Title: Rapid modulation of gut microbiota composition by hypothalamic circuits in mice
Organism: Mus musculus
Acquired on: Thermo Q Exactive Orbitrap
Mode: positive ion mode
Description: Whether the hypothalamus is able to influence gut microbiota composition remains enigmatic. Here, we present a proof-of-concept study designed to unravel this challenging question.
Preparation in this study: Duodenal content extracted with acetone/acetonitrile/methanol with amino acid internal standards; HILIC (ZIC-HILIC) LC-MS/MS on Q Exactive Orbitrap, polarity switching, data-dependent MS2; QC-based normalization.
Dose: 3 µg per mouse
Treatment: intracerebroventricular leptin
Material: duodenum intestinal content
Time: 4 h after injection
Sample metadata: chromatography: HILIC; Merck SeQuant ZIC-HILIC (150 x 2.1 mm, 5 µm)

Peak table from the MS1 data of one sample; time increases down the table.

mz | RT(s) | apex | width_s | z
440.3517 | 273 | 5.6e4 | 23 | -
444.3470 | 273 | 5.5e4 | 19 | -
420.3317 | 273 | 4.6e4 | 26 | -
837.5479 | 273 | 4.4e4 | 16 | -
105.0447 | 273 | 4.1e4 | 36 | -
128.0705 | 273 | 3.8e4 | 131 | -
90.0913 | 276 | 7.2e5 | 26 | -
137.0542 | 276 | 6.5e5 | 16 | -
652.3369 | 276 | 5.7e5 | 23 | 1
137.0902 | 276 | 5.6e5 | 13 | -
158.0997 | 276 | 4.6e5 | 19 | -
650.3212 | 276 | 2.6e5 | 19 | 1
163.1229 | 276 | 2.2e5 | 13 | -
83.0813 | 276 | 1.6e5 | 39 | -
175.0017 | 276 | 1.4e5 | 16 | -
170.0745 | 276 | 1.2e5 | 19 | -
480.3538 | 276 | 8.7e4 | 13 | -
150.0583 | 276 | 7.6e4 | 92 | -
238.1337 | 276 | 6.0e4 | 23 | -
236.2007 | 276 | 5.4e4 | 19 | -
108.0575 | 276 | 3.6e4 | 23 | -
117.1023 | 276 | 3.1e4 | 39 | -
123.0854 | 279 | 9.3e4 | 72 | -
566.2274 | 279 | 6.6e4 | 39 | -
195.1492 | 279 | 6.1e4 | 29 | -
344.3153 | 282 | 1.1e6 | 19 | 1
430.3675 | 282 | 5.8e5 | 20 | 1
160.1696 | 282 | 4.0e5 | 16 | -
72.0808 | 282 | 2.6e5 | 72 | -
387.2233 | 282 | 2.1e5 | 23 | -
83.0396 | 282 | 1.9e5 | 49 | -
394.1889 | 282 | 1.5e5 | 16 | -
190.1336 | 282 | 1.2e5 | 23 | -
123.0996 | 282 | 1.2e5 | 23 | -
293.1854 | 282 | 1.0e5 | 13 | -
174.1025 | 282 | 9.8e4 | 26 | -
408.3103 | 282 | 9.6e4 | 19 | -
300.2892 | 282 | 8.9e4 | 46 | -
276.1009 | 282 | 7.9e4 | 16 | -
513.2662 | 282 | 6.2e4 | 20 | -
432.2085 | 282 | 5.1e4 | 23 | -
137.0706 | 282 | 4.9e4 | 13 | -
397.2438 | 282 | 4.7e4 | 16 | -
182.1539 | 286 | 4.9e5 | 20 | 1
150.1276 | 286 | 3.6e5 | 13 | -
137.0583 | 286 | 3.4e5 | 23 | -
138.1277 | 286 | 2.9e5 | 17 | -
173.1073 | 286 | 1.9e5 | 20 | -
183.0915 | 286 | 1.6e5 | 16 | -
428.3516 | 286 | 1.1e5 | 26 | -
460.3783 | 286 | 1.0e5 | 17 | -
156.0841 | 286 | 9.1e4 | 13 | -
222.1058 | 286 | 6.5e4 | 19 | -
446.3988 | 289 | 1.2e6 | 17 | 1
74.0964 | 289 | 1.1e6 | 39 | -
116.0705 | 289 | 9.5e5 | 128 | -
88.0392 | 289 | 8.0e5 | 121 | -
82.0481 | 289 | 7.2e5 | 118 | -
118.0862 | 289 | 5.6e5 | 197 | -
150.0774 | 289 | 3.8e5 | 17 | -
172.0603 | 289 | 2.8e5 | 17 | -
324.1410 | 289 | 2.4e5 | 13 | -
141.1134 | 289 | 1.8e5 | 39 | -
115.1229 | 289 | 1.5e5 | 17 | -
182.9851 | 289 | 1.4e5 | 56 | -
171.0763 | 289 | 1.4e5 | 17 | -
129.0658 | 289 | 1.3e5 | 26 | -
211.0688 | 289 | 1.1e5 | 13 | -
267.0973 | 289 | 1.0e5 | 13 | -
144.0654 | 289 | 9.8e4 | 62 | -
369.2130 | 289 | 9.3e4 | 20 | -
458.3624 | 289 | 8.9e4 | 43 | -
100.1120 | 289 | 8.9e4 | 88 | -
386.3624 | 289 | 8.7e4 | 42 | -
416.3518 | 289 | 8.4e4 | 13 | -
144.1746 | 289 | 8.1e4 | 26 | -
106.0525 | 289 | 7.9e4 | 56 | -
258.2061 | 289 | 7.4e4 | 13 | -
589.3511 | 289 | 6.4e4 | 20 | -
691.5090 | 289 | 5.7e4 | 33 | -
143.0814 | 289 | 5.5e4 | 20 | -
158.0964 | 289 | 5.1e4 | 62 | -
111.0553 | 289 | 4.6e4 | 85 | -
600.3369 | 289 | 4.6e4 | 13 | -
148.0363 | 289 | 4.2e4 | 17 | -
716.5212 | 289 | 4.0e4 | 23 | -
305.3028 | 289 | 3.9e4 | 43 | -
62.0603 | 289 | 3.8e4 | 66 | -
302.1711 | 289 | 3.7e4 | 20 | -
213.1233 | 289 | 3.3e4 | 13 | -
155.0815 | 289 | 3.2e4 | 27 | -
146.9802 | 292 | 1.1e6 | 82 | -
130.0499 | 292 | 1.0e6 | 17 | -
160.1331 | 292 | 6.7e5 | 17 | -
273.1230 | 292 | 2.5e5 | 17 | 1
340.1246 | 292 | 1.3e5 | 17 | -
150.0550 | 292 | 1.1e5 | 27 | -
503.2454 | 292 | 1.0e5 | 17 | 1
520.2725 | 292 | 8.9e4 | 17 | -
199.1441 | 292 | 7.6e4 | 17 | -
131.0161 | 292 | 7.5e4 | 23 | -
446.3639 | 292 | 7.0e4 | 13 | -
186.0760 | 292 | 7.0e4 | 17 | -
371.2285 | 292 | 5.5e4 | 26 | -
676.3661 | 292 | 5.5e4 | 13 | -
543.3135 | 292 | 5.5e4 | 20 | -
430.2292 | 292 | 5.4e4 | 13 | -
182.0811 | 292 | 4.8e4 | 23 | -
163.0615 | 292 | 4.0e4 | 49 | -
168.1381 | 292 | 4.0e4 | 33 | -
474.2554 | 292 | 3.9e4 | 13 | -
149.0417 | 292 | 3.9e4 | 26 | -
209.1383 | 292 | 3.9e4 | 65 | -
125.1073 | 292 | 3.7e4 | 20 | -
226.1435 | 296 | 1.0e6 | 17 | 1
220.1000 | 296 | 5.2e5 | 20 | 1
88.0756 | 296 | 4.0e5 | 65 | -
168.0654 | 296 | 3.8e5 | 30 | -
229.1180 | 296 | 1.7e5 | 17 | -
247.1286 | 296 | 1.6e5 | 20 | -
184.0604 | 296 | 9.9e4 | 23 | -
103.9551 | 296 | 7.8e4 | 72 | -
274.1394 | 296 | 6.0e4 | 17 | -
390.3211 | 296 | 5.5e4 | 20 | -
122.0844 | 296 | 5.4e4 | 62 | -
409.2443 | 296 | 5.3e4 | 13 | -
166.0653 | 296 | 5.2e4 | 26 | -
405.1975 | 296 | 4.8e4 | 20 | -
146.1174 | 296 | 4.4e4 | 30 | -
356.3154 | 296 | 3.7e4 | 20 | -
311.1231 | 296 | 3.6e4 | 23 | -
372.2853 | 296 | 3.6e4 | 13 | -
112.0505 | 296 | 3.4e4 | 30 | -
332.1447 | 296 | 3.4e4 | 17 | -
419.2136 | 296 | 3.3e4 | 17 | -
187.1078 | 296 | 3.2e4 | 23 | -
456.3469 | 296 | 3.2e4 | 20 | -
128.0819 | 296 | 3.2e4 | 20 | -
206.0844 | 299 | 1.0e6 | 20 | 1
358.3310 | 299 | 1.0e6 | 23 | 1
512.4672 | 299 | 9.0e5 | 13 | 1
259.2013 | 299 | 2.6e5 | 17 | 1
120.0807 | 299 | 2.3e5 | 17 | -
176.1644 | 299 | 1.4e5 | 13 | -
478.4251 | 299 | 1.1e5 | 17 | -
210.0915 | 299 | 7.6e4 | 26 | -
224.1071 | 299 | 6.2e4 | 13 | -
75.0998 | 299 | 6.0e4 | 137 | -
95.0635 | 299 | 5.3e4 | 23 | -
205.0642 | 299 | 5.2e4 | 13 | -
181.1333 | 299 | 4.5e4 | 20 | -
217.1181 | 299 | 4.4e4 | 20 | -
73.0761 | 299 | 3.6e4 | 36 | -
484.4356 | 302 | 6.9e5 | 13 | -
482.4199 | 302 | 3.4e5 | 13 | -
432.3831 | 302 | 3.3e5 | 17 | 1
136.1120 | 302 | 1.7e5 | 20 | -
514.2830 | 302 | 1.6e5 | 30 | 1
192.1382 | 302 | 1.1e5 | 16 | -
200.1069 | 302 | 8.1e4 | 29 | -
223.1439 | 302 | 5.4e4 | 26 | -
158.1539 | 302 | 5.2e4 | 30 | -
703.5078 | 302 | 4.7e4 | 33 | -
239.1486 | 302 | 4.2e4 | 108 | -
245.0765 | 306 | 7.8e5 | 13 | -
472.3419 | 306 | 6.5e5 | 13 | -
113.0345 | 306 | 5.4e5 | 13 | -
474.3579 | 306 | 4.3e5 | 13 | -
777.3942 | 306 | 2.9e5 | 16 | 1
275.1233 | 306 | 2.5e5 | 13 | -
480.4042 | 306 | 2.4e5 | 13 | -
156.1382 | 306 | 2.3e5 | 16 | -
293.1128 | 306 | 1.8e5 | 16 | -
205.0970 | 306 | 1.8e5 | 10 | -
588.3739 | 306 | 1.2e5 | 16 | -
541.1954 | 306 | 1.1e5 | 13 | -
174.1851 | 306 | 1.1e5 | 13 | -
450.3926 | 306 | 1.0e5 | 13 | -
212.1491 | 306 | 9.5e4 | 141 | -
466.3159 | 306 | 9.4e4 | 16 | -
794.4207 | 306 | 8.7e4 | 16 | -
364.1168 | 306 | 7.4e4 | 13 | -
558.2216 | 306 | 6.9e4 | 16 | -
71.0604 | 306 | 4.0e4 | 49 | -
450.3582 | 309 | 1.3e6 | 13 | 1
442.3885 | 309 | 1.0e6 | 13 | -
342.2634 | 309 | 8.8e5 | 10 | 1
446.3258 | 309 | 7.0e5 | 10 | 1
194.1538 | 309 | 6.2e5 | 13 | -
83.0578 | 309 | 5.6e5 | 36 | -
214.1799 | 309 | 5.2e5 | 13 | -
138.0913 | 309 | 4.5e5 | 20 | 1
166.1225 | 309 | 4.4e5 | 16 | -
440.3726 | 309 | 3.9e5 | 13 | -
668.3317 | 309 | 3.3e5 | 16 | 1
154.0376 | 309 | 2.9e5 | 16 | -
83.0805 | 309 | 2.4e5 | 42 | -
110.0348 | 309 | 2.3e5 | 13 | -
286.2373 | 309 | 2.0e5 | 16 | -
257.1128 | 309 | 1.9e5 | 16 | -
440.3364 | 309 | 1.3e5 | 13 | -
154.0246 | 309 | 1.2e5 | 13 | -
170.0671 | 309 | 7.7e4 | 13 | -
154.0610 | 309 | 4.1e4 | 26 | -
199.1804 | 309 | 3.7e4 | 46 | -
685.3580 | 312 | 6.9e5 | 16 | 1
139.0613 | 312 | 3.5e5 | 16 | -
85.0257 | 312 | 2.8e5 | 16 | -
300.3257 | 312 | 2.5e5 | 23 | -
180.1381 | 312 | 2.5e5 | 20 | -
176.1181 | 312 | 2.3e5 | 23 | -
243.1701 | 312 | 2.3e5 | 13 | -
236.1642 | 312 | 1.8e5 | 16 | -
144.1383 | 312 | 8.2e4 | 30 | -
83.0485 | 312 | 5.5e4 | 43 | -
208.1694 | 312 | 5.1e4 | 13 | -
74.0964 | 315 | 9.9e5 | 46 | -
85.0274 | 315 | 8.1e5 | 16 | -
412.3416 | 315 | 8.1e5 | 13 | 1
84.0573 | 315 | 7.5e5 | 20 | -
410.2893 | 315 | 4.7e5 | 10 | -
420.3100 | 315 | 4.6e5 | 13 | -
185.1072 | 315 | 3.5e5 | 13 | -
146.1538 | 315 | 3.0e5 | 16 | -
83.0401 | 315 | 2.8e5 | 32 | -
434.2032 | 315 | 1.5e5 | 20 | -
410.3263 | 315 | 1.2e5 | 13 | -
92.0021 | 315 | 1.2e5 | 23 | -
164.1069 | 315 | 1.2e5 | 16 | -
85.0242 | 315 | 1.1e5 | 16 | -
196.1331 | 315 | 9.4e4 | 13 | -
163.1228 | 315 | 9.2e4 | 26 | -
69.0692 | 315 | 6.8e4 | 13 | -
69.0681 | 315 | 5.1e4 | 13 | -
68.0496 | 315 | 4.6e4 | 128 | -
171.1127 | 315 | 4.2e4 | 16 | -
156.1018 | 315 | 3.8e4 | 36 | -
210.1487 | 315 | 3.7e4 | 62 | -
108.0807 | 315 | 3.6e4 | 134 | -
130.1590 | 319 | 1.3e6 | 36 | -
384.3108 | 319 | 4.2e5 | 16 | 1
210.1235 | 319 | 4.0e5 | 13 | -
277.1544 | 319 | 2.7e5 | 13 | -
83.0793 | 319 | 1.1e5 | 23 | -
151.1230 | 319 | 1.0e5 | 19 | -
175.0711 | 319 | 8.6e4 | 19 | -
663.3338 | 319 | 7.9e4 | 65 | -
294.2270 | 319 | 7.6e4 | 134 | -
116.1433 | 319 | 7.4e4 | 13 | -
60.0794 | 319 | 6.1e4 | 16 | -
83.0700 | 319 | 6.0e4 | 26 | -
186.1488 | 319 | 4.7e4 | 23 | -
189.0691 | 319 | 4.5e4 | 16 | -
520.3318 | 319 | 3.4e4 | 29 | -
470.3471 | 322 | 8.3e5 | 13 | -
124.1120 | 322 | 6.1e5 | 16 | 1
196.1695 | 322 | 5.8e5 | 16 | 1
392.2791 | 322 | 5.7e5 | 13 | 1
272.2944 | 322 | 4.3e5 | 13 | 1
201.1134 | 322 | 1.8e5 | 13 | -
186.0582 | 322 | 1.4e5 | 16 | -
298.3097 | 322 | 1.4e5 | 13 | -
284.2943 | 322 | 1.1e5 | 10 | -
239.1176 | 322 | 1.0e5 | 13 | -
106.0525 | 322 | 8.1e4 | 29 | -
264.1262 | 322 | 6.0e4 | 13 | -
105.9534 | 322 | 4.9e4 | 72 | -
144.1016 | 322 | 4.7e4 | 39 | -
237.1595 | 322 | 4.0e4 | 26 | -
226.1647 | 322 | 3.8e4 | 147 | -
170.0963 | 322 | 3.1e4 | 65 | -
356.2789 | 325 | 7.9e5 | 13 | 1
200.1644 | 325 | 7.6e5 | 16 | 1
156.0588 | 325 | 3.4e5 | 19 | -
444.3317 | 325 | 3.4e5 | 13 | -
266.1746 | 325 | 2.4e5 | 19 | -
60.0810 | 325 | 1.2e5 | 42 | -
384.2741 | 325 | 9.0e4 | 16 | -
128.1433 | 325 | 6.9e4 | 33 | -
149.1073 | 325 | 6.7e4 | 32 | -
278.1416 | 325 | 5.3e4 | 13 | -
281.1062 | 325 | 5.1e4 | 13 | -
357.2127 | 325 | 4.3e4 | 32 | -
390.3213 | 325 | 4.1e4 | 13 | -
121.0648 | 325 | 3.6e4 | 56 | -
453.3432 | 325 | 3.3e4 | 13 | -
170.1174 | 328 | 4.4e5 | 39 | -
366.2635 | 328 | 3.2e5 | 16 | 1
240.1955 | 328 | 2.7e5 | 13 | -
120.0807 | 328 | 2.6e5 | 13 | -
345.1301 | 328 | 1.9e5 | 19 | 1
442.3158 | 328 | 1.8e5 | 13 | -
328.2477 | 328 | 1.5e5 | 23 | 1
358.2703 | 328 | 9.8e4 | 16 | -
354.2632 | 328 | 5.7e4 | 16 | -
195.1492 | 328 | 3.4e4 | 19 | -
866.6240 | 328 | 3.2e4 | 13 | -
235.1438 | 332 | 1.4e5 | 13 | -
159.1239 | 332 | 1.1e5 | 19 | -
430.3159 | 332 | 8.1e4 | 16 | -
230.1174 | 332 | 6.9e4 | 10 | -
570.3242 | 332 | 5.5e4 | 16 | -
458.3622 | 332 | 3.8e4 | 13 | -
245.1856 | 335 | 1.2e6 | 13 | 1
438.3208 | 335 | 3.2e5 | 16 | 1
154.1225 | 335 | 3.1e5 | 13 | -
382.2581 | 335 | 2.1e5 | 16 | 1
72.0808 | 335 | 1.9e5 | 13 | -
330.2634 | 335 | 1.9e5 | 16 | -
162.1024 | 335 | 1.6e5 | 16 | -
137.1073 | 335 | 1.2e5 | 16 | -
84.0442 | 335 | 7.9e4 | 16 | -
286.1492 | 335 | 6.8e4 | 13 | -
159.0650 | 335 | 6.1e4 | 13 | -
111.0917 | 335 | 3.6e4 | 39 | -
464.3369 | 335 | 3.6e4 | 16 | -
204.1130 | 335 | 3.2e4 | 16 | -
150.0912 | 338 | 1.2e6 | 13 | 1
535.3300 | 338 | 1.0e6 | 42 | -
498.3242 | 338 | 9.6e5 | 16 | 1
108.0681 | 338 | 5.1e5 | 19 | -
114.0913 | 338 | 3.0e5 | 49 | 1
256.1902 | 338 | 2.1e5 | 13 | -
340.2478 | 338 | 1.7e5 | 19 | 1
414.2844 | 338 | 1.2e5 | 13 | -
133.3296 | 338 | 9.1e4 | 39 | -
416.3001 | 338 | 8.7e4 | 16 | -
472.2767 | 338 | 5.9e4 | 13 | -
86.0235 | 338 | 4.1e4 | 75 | -
222.1486 | 338 | 3.5e4 | 65 | -
446.3620 | 338 | 3.3e4 | 10 | -
536.3245 | 341 | 3.0e5 | 42 | 1
139.1116 | 341 | 1.1e5 | 13 | -
81.0423 | 341 | 9.2e4 | 23 | -
196.1331 | 341 | 8.9e4 | 13 | -
515.3520 | 341 | 8.6e4 | 16 | -
436.3055 | 341 | 6.8e4 | 19 | -
414.3213 | 341 | 6.2e4 | 19 | -
533.3908 | 341 | 4.3e4 | 29 | -
126.0208 | 341 | 3.8e4 | 26 | -
519.2963 | 341 | 3.8e4 | 23 | -
316.2478 | 344 | 8.7e5 | 23 | 1
277.1578 | 344 | 1.2e5 | 13 | -
842.6250 | 344 | 4.4e4 | 19 | 1
169.1334 | 344 | 4.2e4 | 19 | -
533.3588 | 348 | 1.9e5 | 35 | 1
86.0962 | 348 | 1.0e5 | 16 | -
228.1593 | 348 | 9.8e4 | 19 | -
181.1334 | 348 | 3.5e4 | 35 | -
102.0662 | 351 | 1.3e6 | 10 | 1
480.2771 | 351 | 1.3e6 | 46 | 1
498.2881 | 351 | 9.3e5 | 42 | 1
84.0573 | 351 | 6.9e5 | 33 | -
114.1277 | 351 | 5.1e5 | 13 | -
60.0447 | 351 | 5.0e5 | 13 | -
174.1488 | 351 | 4.8e5 | 13 | -
593.3328 | 351 | 2.5e5 | 13 | -
119.1382 | 351 | 2.1e5 | 13 | -
264.1591 | 351 | 1.6e5 | 13 | -
576.3301 | 351 | 1.2e5 | 10 | -
130.1226 | 351 | 7.3e4 | 13 | -
190.0497 | 351 | 7.1e4 | 16 | -
95.0571 | 351 | 5.8e4 | 26 | -
800.6139 | 351 | 5.2e4 | 13 | -
463.2697 | 351 | 4.3e4 | 29 | -
62.0369 | 351 | 3.5e4 | 53 | -
136.0757 | 351 | 3.5e4 | 43 | -
519.3098 | 354 | 1.0e6 | 10 | -
108.0681 | 354 | 4.9e5 | 13 | -
300.2892 | 354 | 3.2e5 | 13 | -
156.1382 | 354 | 2.7e5 | 13 | -
206.0480 | 354 | 1.6e5 | 36 | -
231.1701 | 354 | 1.5e5 | 10 | -
771.3793 | 354 | 6.2e4 | 16 | -
772.5833 | 354 | 5.4e4 | 13 | -
251.0693 | 354 | 4.4e4 | 33 | -
193.1336 | 354 | 4.0e4 | 23 | -
496.2722 | 358 | 4.6e5 | 10 | -
548.3357 | 358 | 3.3e5 | 10 | -
88.0896 | 361 | 3.4e5 | 10 | -
88.1329 | 361 | 1.2e5 | 23 | -
286.2738 | 361 | 7.6e4 | 17 | -
71.0856 | 364 | 1.3e6 | 10 | 1
67.0418 | 364 | 3.3e5 | 23 | -
529.2939 | 364 | 2.9e5 | 13 | -
408.3105 | 364 | 2.6e5 | 13 | 1
124.0869 | 364 | 1.3e5 | 16 | -
182.0811 | 364 | 8.5e4 | 16 | -
654.3809 | 364 | 7.4e4 | 16 | -
82.0651 | 364 | 5.0e4 | 36 | -
355.2629 | 364 | 3.5e4 | 39 | -
88.1092 | 368 | 1.4e6 | 13 | -
84.0574 | 368 | 7.4e5 | 16 | -
88.0903 | 368 | 5.9e5 | 16 | -
314.2321 | 368 | 5.8e5 | 30 | 1
88.1157 | 368 | 5.3e5 | 16 | -
79.0291 | 368 | 4.8e5 | 46 | -
182.9850 | 368 | 4.2e5 | 23 | -
88.1071 | 368 | 3.1e5 | 13 | -
88.1084 | 368 | 3.0e5 | 16 | -
